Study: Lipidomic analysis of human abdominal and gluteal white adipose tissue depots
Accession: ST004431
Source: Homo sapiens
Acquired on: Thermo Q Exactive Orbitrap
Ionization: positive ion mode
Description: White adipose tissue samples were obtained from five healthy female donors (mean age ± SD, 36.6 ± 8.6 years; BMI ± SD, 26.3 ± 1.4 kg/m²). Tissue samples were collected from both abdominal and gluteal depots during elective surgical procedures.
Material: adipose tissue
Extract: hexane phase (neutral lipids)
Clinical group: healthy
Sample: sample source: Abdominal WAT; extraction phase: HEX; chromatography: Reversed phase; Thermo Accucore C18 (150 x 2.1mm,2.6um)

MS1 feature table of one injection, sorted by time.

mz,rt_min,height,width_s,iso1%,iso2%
288.2537,28.29,1.1e5,391,-,-
264.8530,28.29,7.7e4,65,-,-
871.7154,28.29,7.5e4,21,-,-
361.8564,28.29,7.0e4,19,-,-
641.5917,28.29,6.7e4,27,-,-
647.3845,28.33,1.4e5,453,-,-
363.1721,28.33,1.1e5,352,-,-
263.2374,28.33,9.7e4,366,-,-
738.6618,28.33,8.2e4,61,-,-
317.1153,28.33,6.7e4,21,-,-
530.4068,28.37,7.6e4,37,-,-
541.4512,28.37,7.5e4,24,-,-
252.0505,28.42,1.2e5,407,-,-
376.2700,28.46,1.5e5,442,-,-
268.1993,28.46,1.1e5,396,-,-
711.5976,28.46,9.3e4,145,-,-
640.4609,28.46,8.0e4,37,-,-
327.0085,28.51,1.6e6,506,-,-
427.8472,28.55,1.7e5,423,-,-
638.3099,28.55,8.2e4,29,-,-
282.2796,28.55,8.1e4,19,-,-
846.4855,28.55,7.8e4,29,-,-
742.7626,28.55,7.4e4,21,-,-
514.4105,28.60,8.2e4,64,-,-
654.3328,28.64,2.6e5,506,-,-
432.2812,28.69,8.3e4,48,-,-
550.2187,28.73,9.5e4,207,-,-
255.1594,28.73,8.2e4,154,-,-
672.5267,28.73,7.6e4,37,-,-
615.4871,28.77,1.1e5,328,-,-
303.2899,28.86,7.3e4,19,-,-
468.8158,28.91,1.6e5,374,-,-
401.2180,28.91,1.4e5,450,-,-
802.6952,28.91,7.0e4,32,-,-
536.1665,28.95,1.7e5,458,-,-
255.1958,28.95,8.6e4,21,-,-
687.2026,28.95,7.8e4,64,-,-
400.8281,29.00,1.9e5,402,-,-
637.5613,29.00,9.5e4,283,-,-
267.1959,29.04,6.0e5,530,-,-
684.2040,29.04,3.5e5,541,-,-
342.8692,29.04,3.2e5,429,-,-
377.3269,29.04,1.3e5,407,-,-
628.4999,29.04,1.2e5,344,-,-
541.4512,29.04,8.4e4,125,-,-
425.1350,29.04,7.9e4,48,-,-
460.7837,29.04,7.6e4,29,-,-
295.2125,29.04,6.8e4,19,-,-
269.2479,29.08,1.3e5,488,-,-
453.3986,29.08,9.3e4,126,-,-
337.2739,29.08,7.4e4,42,-,-
793.6754,29.08,7.4e4,27,-,-
334.8373,29.13,9.3e4,158,-,-
565.8195,29.13,8.4e4,117,-,-
333.3003,29.17,1.0e5,385,-,-
371.1017,29.17,9.9e4,314,-,-
301.9007,29.22,1.1e5,426,-,-
767.6964,29.22,8.7e4,27,-,-
282.2795,29.22,7.0e4,13,-,-
267.1724,29.26,1.9e5,504,-,-
298.3473,29.26,1.5e5,490,-,-
385.1787,29.26,7.2e4,48,-,-
614.5658,29.30,1.0e5,407,-,-
371.8851,29.35,7.4e4,21,-,-
341.0940,29.44,7.3e4,29,-,-
469.3937,29.48,1.2e5,415,-,-
404.3012,29.53,1.1e5,383,-,-
470.3335,29.53,8.1e4,122,-,-
633.8069,29.53,8.0e4,34,-,-
365.1060,29.53,6.7e4,21,-,-
641.5921,29.57,7.1e4,21,-,-
362.2260,29.57,6.4e4,13,-,-
638.3098,29.61,7.5e4,56,-,-
601.5216,29.61,6.9e4,45,-,-
513.4200,29.66,1.0e5,402,-,-
497.8318,29.66,8.9e4,261,-,-
478.1791,29.75,1.1e5,193,-,-
453.3986,29.79,8.4e4,111,-,-
514.4100,29.79,7.1e4,11,-,-
332.8402,29.79,6.9e4,21,-,-
267.2322,29.84,8.5e4,274,-,-
257.1363,29.84,7.8e4,42,-,-
464.3590,29.84,7.8e4,80,-,-
738.6614,29.84,7.4e4,40,-,-
538.8004,29.88,1.5e5,363,-,-
303.1580,29.88,7.6e4,40,-,-
371.3270,29.92,8.2e4,61,-,-
450.3585,29.92,8.1e4,34,-,-
550.4922,29.92,7.4e4,77,-,-
767.7853,29.97,8.4e4,74,-,-
570.4376,29.97,7.1e4,11,-,-
307.1905,29.97,6.9e4,29,-,-
303.2897,29.97,6.6e4,19,-,-
260.9493,30.01,1.0e5,266,-,-
670.5627,30.01,8.9e4,144,-,-
542.9287,30.01,6.7e4,13,-,-
362.2262,30.06,7.8e4,74,-,-
682.5628,30.06,6.9e4,26,-,-
495.8347,30.10,1.4e5,421,-,-
291.8719,30.10,6.7e4,48,-,-
